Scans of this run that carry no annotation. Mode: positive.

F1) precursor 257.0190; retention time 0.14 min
189.0320: 35
111.0893: 100
95.9952: 7
84.9599: 12

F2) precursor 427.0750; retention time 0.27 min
427.0742: 15
321.0499: 25
291.0395: 12
279.0382: 67
273.0274: 6
265.0228: 10
261.0276: 100
245.0494: 6
243.0173: 35
237.0283: 30
231.0170: 14
219.0172: 36
213.0072: 11
201.0074: 40
194.9951: 5
189.0070: 20
182.9966: 12
177.0068: 16
170.9959: 26
161.0122: 4
158.9961: 30
144.9807: 5
143.0017: 6
128.9861: 4
116.9858: 5
98.9752: 27
85.0282: 4
84.9112: 4

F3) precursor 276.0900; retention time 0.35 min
276.0864: 100
258.0746: 1
253.0249: 1
252.9986: 1
245.0632: 5
244.0597: 5
235.0125: 1
188.1869: 1
173.9609: 1
158.9963: 1
127.0390: 1
114.0745: 1
113.0709: 17
98.9755: 1
95.0603: 1
85.0290: 1
69.0478: 1

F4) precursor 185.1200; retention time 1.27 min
167.1066: 14
149.9783: 4
143.9971: 24
125.0951: 4
121.1010: 5
117.9074: 3
114.0542: 4
111.0435: 4
102.9703: 9
101.0597: 5
100.0926: 3
93.0698: 5
84.9598: 100
67.0542: 3
53.9554: 3

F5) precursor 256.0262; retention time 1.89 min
251.0204: 7
233.0102: 100
232.9291: 18
216.0877: 5
204.9332: 6
158.9275: 6
140.0679: 7
102.9703: 6
84.9596: 11

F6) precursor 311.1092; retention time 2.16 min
311.1104: 86
279.0833: 44
206.0549: 100
107.1356: 3

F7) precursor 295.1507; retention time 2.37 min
295.1510: 100
277.1031: 3
190.9349: 2

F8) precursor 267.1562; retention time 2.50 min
267.1564: 27
239.1030: 3
194.0532: 5
193.0494: 100
168.1373: 3
147.0439: 5
145.0651: 6
133.0284: 6
107.0491: 7

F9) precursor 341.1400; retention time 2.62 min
341.1377: 17
323.1273: 29
311.1266: 15
308.1036: 6
296.1035: 11
292.1059: 6
291.1010: 42
279.1012: 16
276.0776: 6
271.0967: 5
265.0846: 4
263.1064: 18
261.0905: 4
259.0747: 6
251.1063: 5
248.0830: 7
247.0754: 5
231.0800: 8
217.0859: 27
203.0854: 4
199.0754: 7
189.0909: 24
187.0753: 44
175.0756: 9
174.0674: 8
157.0648: 5
151.0751: 5
137.0596: 100

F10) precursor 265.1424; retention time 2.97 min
265.1415: 90
248.1323: 7
247.1328: 100
217.0860: 7
205.0863: 8
191.0700: 6
189.0913: 9
187.0754: 10
137.0599: 10
131.0852: 6
119.0492: 5

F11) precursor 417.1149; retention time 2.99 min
417.1110: 100
387.1447: 7
352.0967: 7
239.7657: 7
233.0819: 15
205.0846: 7
181.0496: 41
167.0706: 77
129.0327: 6
61.9860: 6

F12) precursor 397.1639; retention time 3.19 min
397.1677: 56
379.1555: 11
354.1443: 23
351.1232: 13
349.1422: 6
339.1233: 4
335.1265: 6
321.1143: 5
317.1154: 4
308.1043: 4
307.0954: 5
305.1175: 4
291.1028: 3
273.1120: 70
243.1020: 25
225.0909: 11
217.0872: 4
215.1068: 4
213.0914: 18
199.0752: 6
198.0668: 5
197.0959: 10
191.0700: 10
186.1315: 3
175.0753: 5
161.0594: 10
151.0753: 13
137.0597: 100

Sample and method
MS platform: Q Exactive
Study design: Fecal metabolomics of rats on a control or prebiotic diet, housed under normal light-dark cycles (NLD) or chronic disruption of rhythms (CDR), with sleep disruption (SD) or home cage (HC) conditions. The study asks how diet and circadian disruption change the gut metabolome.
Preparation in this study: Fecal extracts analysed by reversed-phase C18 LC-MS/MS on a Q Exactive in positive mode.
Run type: medium control
Dataset: ONR Primary - Rat - fecal
Tags: ONR, Stool, metabolomics, sleep, GNPS
MassIVE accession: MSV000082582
